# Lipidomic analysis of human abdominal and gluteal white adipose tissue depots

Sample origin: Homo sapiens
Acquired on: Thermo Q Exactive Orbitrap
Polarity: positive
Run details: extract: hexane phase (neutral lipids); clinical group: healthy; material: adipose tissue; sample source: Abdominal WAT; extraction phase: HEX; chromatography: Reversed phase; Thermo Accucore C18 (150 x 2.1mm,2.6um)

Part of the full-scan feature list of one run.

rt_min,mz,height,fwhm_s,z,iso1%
27.37,255.196,8.1e4,43,-,-
27.42,267.196,6.4e5,577,-,-
27.42,1153.122,1.8e5,33,1,87
27.42,281.843,9.0e4,51,-,-
27.46,359.859,1.1e5,316,-,-
27.46,283.840,8.7e4,46,-,-
27.46,256.821,8.5e4,78,-,-
27.51,273.185,2.7e5,514,-,-
27.51,315.254,1.3e5,425,-,-
27.51,334.837,9.7e4,160,-,-
27.51,593.599,9.4e4,97,-,-
27.51,392.796,8.6e4,94,-,-
27.55,1047.007,7.6e5,13,1,79
27.55,272.259,6.5e5,585,-,-
27.55,252.998,2.2e5,495,-,-
27.55,422.327,2.2e5,349,-,-
27.55,314.278,1.0e5,257,-,-
27.55,929.837,8.5e4,21,-,-
27.55,779.660,7.7e4,11,-,-
27.60,446.276,1.4e6,643,-,-
27.60,280.163,3.1e5,511,-,-
27.60,1051.962,2.5e5,13,1,79
27.60,637.306,2.1e5,463,-,-
27.60,288.956,1.2e5,344,-,-
27.60,363.172,1.1e5,259,-,-
27.60,933.795,9.2e4,38,-,-
27.64,314.147,3.3e5,511,-,-
27.64,313.098,1.8e5,429,-,-
27.64,401.218,1.6e5,517,-,-
27.64,319.285,1.2e5,423,-,-
27.64,687.203,8.7e4,45,-,-
27.69,275.259,2.0e5,517,-,-
27.69,259.191,1.8e5,498,-,-
27.69,283.227,1.1e5,360,-,-
27.69,831.734,9.8e4,87,-,-
27.69,370.296,9.1e4,13,-,-
27.69,558.511,8.8e4,80,-,-
27.69,923.744,8.7e4,61,-,-
27.69,464.375,8.5e4,75,-,-
27.69,684.491,7.3e4,27,-,-
27.73,452.323,7.8e5,598,-,-
27.73,251.201,3.3e5,596,-,-
27.73,370.129,2.1e5,519,-,-
27.73,364.343,1.2e5,444,-,-
27.73,935.808,9.5e4,110,-,-
27.78,286.959,3.2e5,390,-,-
27.78,269.248,1.3e5,474,-,-
27.78,341.094,8.6e4,96,-,-
27.78,371.327,8.0e4,149,-,-
27.82,328.012,1.8e5,458,-,-
27.82,557.446,9.3e4,201,-,-
27.82,260.950,7.7e4,24,-,-
27.86,470.813,1.5e5,377,-,-
27.86,1101.054,1.4e5,13,-,-
27.86,1020.991,1.3e5,16,1,85
27.86,266.850,7.6e4,51,-,-
27.91,330.009,1.8e5,458,-,-
27.91,265.180,1.5e5,506,-,-
27.91,270.215,7.7e4,21,-,-
27.95,288.254,1.2e5,428,-,-
27.95,332.840,8.9e4,179,-,-
27.95,432.333,8.3e4,73,-,-
28.00,284.962,3.5e5,396,-,-
28.00,572.489,9.3e4,137,-,-
28.09,1075.039,1.9e5,13,1,77
28.09,370.296,7.9e4,117,-,-
28.13,293.197,1.8e5,567,-,-
28.13,376.270,1.6e5,458,-,-
28.13,513.420,1.1e5,415,-,-
28.13,267.232,1.0e5,393,-,-
28.13,470.334,8.2e4,48,-,-
28.18,265.217,1.7e5,517,-,-
28.18,276.879,8.7e4,162,-,-
28.18,565.820,7.3e4,32,-,-
28.22,255.196,7.9e4,16,-,-
28.22,361.857,7.9e4,21,-,-
28.26,619.353,1.1e5,355,-,-
28.31,646.381,4.0e5,580,-,-
28.31,337.274,8.1e4,48,-,-
28.31,614.568,7.7e4,40,-,-
28.31,475.416,7.3e4,21,-,-
28.35,307.191,9.1e4,189,-,-
28.40,468.816,1.7e5,363,-,-
28.40,541.452,7.4e4,24,-,-
28.40,303.290,7.3e4,21,-,-
28.49,331.003,5.2e5,503,-,-
28.49,864.766,3.6e5,519,-,-
28.49,918.811,3.1e5,53,1,56
28.49,916.796,3.1e5,11,1,61
28.49,400.828,2.0e5,368,-,-
28.49,863.754,1.8e5,83,-,-
28.49,932.795,1.6e5,45,-,-
28.49,894.806,1.1e5,32,-,-
28.49,838.750,1.0e5,93,-,-
28.49,514.411,8.3e4,27,-,-
28.49,777.814,7.4e4,24,-,-
28.49,779.660,7.0e4,24,-,-
28.57,801.696,4.6e5,13,1,55
28.57,402.825,1.8e5,399,-,-
28.57,450.359,1.2e5,161,-,-
28.57,725.614,8.7e4,163,-,-
28.66,815.712,1.0e5,11,-,-
28.66,280.236,8.3e4,112,-,-
28.66,299.147,7.3e4,37,-,-
28.75,829.727,1.3e6,11,1,53
28.75,754.655,9.6e4,150,-,-
28.75,298.246,9.0e4,35,-,-
28.80,839.791,1.3e5,11,-,-
28.80,260.949,9.3e4,239,-,-
28.80,928.835,7.9e4,16,-,-
28.84,432.333,8.2e4,29,-,-
28.84,255.196,8.1e4,13,-,-
28.84,655.572,7.5e4,35,-,-
28.89,859.767,1.6e5,13,-,-
28.89,846.486,7.5e4,19,-,-
28.93,857.758,7.8e5,16,-,-
28.93,336.239,8.2e4,29,-,-
28.93,742.763,7.4e4,29,-,-
28.93,420.333,7.3e4,32,-,-
28.97,866.818,1.1e5,21,-,-
28.97,281.212,7.9e4,53,-,-
28.97,426.219,7.2e4,19,-,-
29.02,253.180,1.5e5,409,-,-
29.02,279.180,1.0e5,341,-,-
29.02,923.743,6.8e4,13,-,-
29.06,460.364,1.3e5,453,-,-
29.06,274.882,1.3e5,363,-,-
29.06,497.832,8.7e4,218,-,-
29.06,266.850,8.3e4,21,-,-
29.06,652.553,7.9e4,43,-,-
29.06,528.772,7.0e4,19,-,-
29.11,881.834,3.6e5,16,-,-
29.11,886.795,1.8e5,13,-,-
29.11,255.196,8.1e4,43,-,-
29.11,264.853,7.7e4,24,-,-
29.15,427.847,1.8e5,445,-,-
29.15,536.804,1.6e5,374,-,-
29.24,468.391,4.0e5,588,-,-
29.24,541.452,7.9e4,56,-,-
29.24,464.359,7.7e4,50,-,-
29.28,482.406,5.7e5,582,-,-
29.28,538.801,1.5e5,368,-,-
29.28,495.835,1.4e5,420,-,-
29.28,475.311,9.9e4,355,-,-
29.28,917.800,8.7e4,24,-,-
29.33,328.082,3.4e5,514,-,-
29.33,429.844,1.2e5,374,-,-
29.33,371.102,9.2e4,173,-,-
29.33,736.610,8.9e4,213,-,-
29.33,257.136,8.4e4,32,-,-
29.33,303.158,8.0e4,59,-,-
29.33,470.334,7.8e4,51,-,-
29.33,325.201,7.1e4,21,-,-
29.37,698.594,1.1e5,363,-,-
29.37,340.294,7.7e4,72,-,-
29.42,267.172,2.1e5,525,-,-
29.42,780.671,9.7e4,225,-,-
29.42,863.755,9.4e4,101,-,-
29.42,558.511,9.4e4,74,-,-
29.42,601.522,9.1e4,109,-,-
29.42,838.751,9.0e4,32,-,-
29.42,802.697,7.8e4,13,-,-
29.42,832.242,7.4e4,40,-,-
29.42,275.201,7.3e4,45,-,-
29.50,342.869,3.2e5,428,-,-
29.50,282.280,7.2e4,21,-,-
29.55,478.179,1.0e5,344,-,-
29.55,846.486,7.9e4,32,-,-
29.55,502.375,7.6e4,109,-,-
29.59,362.226,8.7e4,24,-,-
29.59,570.438,7.6e4,29,-,-
29.73,255.232,2.0e5,564,-,-
29.73,300.218,7.9e4,13,-,-
29.73,337.274,7.2e4,16,-,-
29.73,319.225,6.9e4,35,-,-
29.77,344.866,1.9e5,455,-,-
29.77,895.717,1.2e5,269,-,-
29.77,385.179,7.4e4,16,-,-
29.77,638.310,7.3e4,40,-,-
29.81,699.797,1.0e5,263,-,-
29.86,335.221,9.2e4,279,-,-
29.86,891.823,8.6e4,48,-,-
29.86,687.203,8.4e4,45,-,-
29.86,701.256,8.0e4,66,-,-
29.86,835.767,7.2e4,21,-,-
29.90,787.843,9.0e4,11,-,-
29.90,572.489,7.1e4,40,-,-
29.90,672.526,6.3e4,16,-,-
29.95,286.908,9.1e4,133,-,-
29.99,647.385,1.4e5,444,-,-
30.04,665.462,8.1e4,24,-,-
30.04,303.158,7.4e4,16,-,-
30.08,614.566,8.3e4,35,-,-
30.08,341.094,8.2e4,58,-,-
30.08,294.241,8.0e4,74,-,-
30.08,931.853,7.8e4,37,-,-
30.13,336.239,7.9e4,61,-,-
30.13,269.175,7.1e4,11,-,-
30.21,363.311,9.9e4,220,-,-
30.21,497.425,9.2e4,336,-,-
30.21,655.572,8.2e4,40,-,-
30.21,362.226,8.0e4,16,-,-
30.21,416.355,7.5e4,21,-,-
30.26,281.174,1.5e5,469,-,-
30.30,308.280,1.4e5,461,-,-
30.30,628.500,1.3e5,428,-,-
30.30,701.795,6.6e4,24,-,-
30.35,606.788,1.4e5,328,-,-
30.35,408.918,7.1e4,48,-,-
30.39,674.776,1.3e5,284,-,-
30.39,522.386,8.0e4,146,-,-
30.44,604.539,8.8e4,98,-,-
30.44,371.327,7.8e4,27,-,-
30.48,592.542,1.1e5,382,-,-
30.57,464.912,8.6e4,101,-,-
30.61,284.994,1.4e5,388,-,-
30.61,565.820,9.1e4,114,-,-
30.61,476.330,8.1e4,21,-,-
30.61,665.462,7.5e4,24,-,-
30.61,333.335,7.3e4,21,-,-
30.66,369.888,2.3e5,501,-,-
30.66,281.212,7.1e4,24,-,-
30.79,429.262,1.9e5,363,-,-
30.83,631.810,1.2e5,355,-,-
30.83,932.793,9.2e4,19,-,-
30.83,269.175,8.1e4,50,-,-
30.83,518.884,7.8e4,29,-,-
30.83,655.572,7.6e4,50,-,-
30.83,478.928,7.6e4,24,-,-
30.88,415.273,3.5e5,415,-,-
30.88,425.135,9.3e4,143,-,-
30.88,596.438,8.6e4,111,-,-
30.88,298.246,7.8e4,29,-,-
30.97,604.791,1.4e5,358,-,-
30.97,773.275,8.8e4,24,-,-
31.01,614.484,3.0e5,580,-,-
31.01,493.351,1.6e5,436,-,-
31.01,549.414,1.4e5,474,-,-
31.01,740.766,1.1e5,212,-,-
31.01,371.327,7.1e4,21,-,-
31.01,614.567,7.0e4,37,-,-
31.05,439.383,1.6e5,493,-,-
31.05,553.461,1.1e5,298,-,-
31.05,587.547,9.2e4,271,-,-
31.05,558.511,8.7e4,45,-,-
31.05,319.225,8.4e4,21,-,-
31.05,769.711,8.1e4,24,-,-
31.05,687.203,7.8e4,37,-,-
31.05,835.767,7.6e4,56,-,-
31.05,572.489,7.4e4,37,-,-
31.10,410.857,6.0e5,415,-,-
31.10,889.769,9.1e4,40,-,-
31.10,604.539,7.8e4,19,-,-
31.10,488.359,7.4e4,19,-,-
31.14,303.158,8.3e4,80,-,-
31.19,601.522,7.3e4,32,-,-
31.23,455.314,1.6e5,409,-,-
31.23,363.311,8.1e4,45,-,-
31.28,665.462,8.8e4,82,-,-
31.28,281.212,8.7e4,16,-,-
31.28,514.410,7.7e4,45,-,-
31.32,293.173,1.0e5,343,-,-
31.32,420.969,1.0e5,178,-,-
31.36,370.296,8.6e4,82,-,-
31.36,518.884,8.5e4,34,-,-
31.36,693.838,8.3e4,16,-,-
31.36,340.294,7.9e4,24,-,-
31.41,256.264,1.7e5,548,-,-
31.41,563.823,1.4e5,412,-,-
31.41,381.226,1.1e5,252,-,-
31.41,420.333,8.3e4,53,-,-
31.45,855.830,9.4e4,61,-,-
31.45,263.082,8.9e4,40,-,-
31.45,633.807,8.0e4,34,-,-
31.45,335.256,7.9e4,26,-,-
31.45,365.106,7.5e4,13,-,-
31.45,701.255,7.2e4,21,-,-
31.50,469.330,2.5e5,409,-,-
31.50,280.236,8.6e4,157,-,-
31.54,686.440,1.3e5,314,-,-
31.54,341.094,8.7e4,50,-,-
31.54,427.246,8.2e4,45,-,-
31.54,351.252,7.6e4,19,-,-
31.54,295.213,6.8e4,24,-,-
31.58,890.781,7.1e5,93,1,57
31.58,892.796,5.3e5,506,-,-
31.58,478.845,4.8e5,338,-,-
31.58,888.766,3.9e5,66,-,-
31.58,425.216,3.5e5,471,-,-
31.58,862.750,2.8e5,72,1,62
31.58,865.770,2.6e5,506,1,62
31.58,878.739,2.3e5,509,-,-
31.58,932.793,2.0e5,21,-,-
31.58,836.735,1.9e5,479,-,-
31.58,919.816,1.9e5,220,-,-
31.58,385.236,1.7e5,404,-,-
31.58,876.733,1.6e5,80,-,-
31.58,838.750,1.3e5,167,-,-
31.58,894.806,1.2e5,21,-,-
31.58,585.530,1.1e5,398,-,-
31.58,891.823,1.0e5,58,-,-
31.58,835.767,9.7e4,16,-,-
31.58,476.330,8.3e4,19,-,-
31.58,799.680,8.0e4,26,-,-
31.58,769.712,7.5e4,26,-,-
31.63,437.876,3.4e5,480,-,-
31.67,773.275,7.6e4,19,-,-
31.72,616.817,2.6e5,276,-,-
31.72,558.510,7.8e4,29,-,-
31.76,281.212,7.9e4,45,-,-
31.81,550.219,1.1e5,103,-,-
31.81,702.538,1.1e5,374,-,-
31.85,261.077,1.8e5,358,-,-
31.85,907.850,7.5e4,16,-,-
31.85,436.859,6.8e4,19,-,-
31.89,685.437,2.4e5,401,-,-
31.89,348.991,2.3e5,311,-,-
31.89,394.303,2.1e5,461,-,-
31.89,684.804,2.1e5,244,-,-
31.89,488.957,1.2e5,250,-,-
31.89,530.407,9.7e4,333,-,-
31.89,464.912,9.5e4,53,-,-
31.89,767.785,8.8e4,133,-,-
31.89,502.375,8.3e4,29,-,-
31.89,362.226,7.5e4,26,-,-
31.89,457.275,7.4e4,13,-,-
31.94,575.848,9.3e4,114,-,-
31.94,693.838,9.2e4,21,-,-
31.94,442.371,9.0e4,53,-,-
31.98,422.883,5.8e5,271,-,-
31.98,548.829,3.1e5,295,-,-
31.98,430.244,1.9e5,305,-,-
31.98,818.782,1.9e5,218,-,-
31.98,742.763,1.1e5,191,-,-
31.98,267.158,1.0e5,327,-,-
31.98,453.399,9.6e4,319,-,-
31.98,371.885,8.0e4,40,-,-
31.98,614.567,7.9e4,19,-,-
31.98,299.147,7.9e4,45,-,-
32.03,412.854,3.9e5,412,-,-
32.03,750.795,2.5e5,226,-,-
32.03,442.302,2.0e5,439,-,-
32.03,268.199,1.2e5,434,-,-
32.07,270.280,1.7e5,428,-,-
32.07,450.897,1.2e5,226,-,-
32.07,251.163,9.5e4,341,-,-
32.07,314.278,8.6e4,82,-,-
32.07,255.196,8.2e4,32,-,-
32.07,835.767,7.4e4,11,-,-
32.07,623.305,7.0e4,37,-,-
32.11,536.167,1.5e5,466,-,-
32.11,454.294,1.2e5,295,-,-
32.11,270.215,9.2e4,242,-,-
32.11,687.203,8.0e4,40,-,-
32.16,614.820,3.9e5,268,-,-
32.16,672.778,1.3e5,290,-,-
32.16,557.446,9.7e4,149,-,-
32.16,876.733,8.9e4,27,-,-
32.16,773.275,8.7e4,27,-,-
32.16,1022.745,8.6e4,27,-,-
32.16,370.296,8.3e4,48,-,-
32.16,832.242,8.2e4,27,-,-
32.16,359.859,8.2e4,48,-,-
32.16,604.539,7.9e4,24,-,-
32.16,846.485,7.7e4,29,-,-
32.16,300.217,7.3e4,19,-,-
32.20,393.299,8.4e5,330,-,-
32.20,546.832,4.6e5,292,-,-
32.20,682.807,3.2e5,255,-,-
32.20,480.842,3.0e5,330,-,-
32.20,385.155,1.9e5,327,-,-
32.20,752.792,1.7e5,204,-,-
32.20,659.289,1.7e5,396,-,-
32.20,615.487,9.2e4,170,-,-
32.20,263.082,6.8e4,16,-,-
32.25,352.898,1.2e6,322,-,-
32.25,441.299,6.9e5,417,-,-
32.25,573.851,2.9e5,290,-,-
32.25,309.206,2.7e5,525,-,-
32.25,886.766,1.2e5,141,-,-
32.25,820.780,1.2e5,212,-,-
32.25,363.311,1.0e5,34,-,-
32.25,557.865,9.2e4,143,-,-
32.25,570.438,9.0e4,135,-,-
32.25,260.949,8.8e4,19,-,-
32.25,518.884,8.5e4,37,-,-
32.25,648.463,7.9e4,19,-,-
32.29,284.911,2.4e5,463,-,-
32.29,470.334,8.9e4,146,-,-
32.29,269.175,7.4e4,24,-,-
32.29,352.247,6.9e4,32,-,-
32.34,354.895,3.8e5,322,-,-
32.34,521.383,2.7e5,469,-,-
32.34,571.462,1.4e5,447,-,-
32.34,556.944,9.4e4,157,-,-
32.34,337.217,8.8e4,32,-,-
32.34,285.299,8.7e4,21,-,-
32.34,565.819,8.5e4,45,-,-
32.38,569.435,2.0e5,273,-,-
32.38,391.108,1.8e5,344,-,-
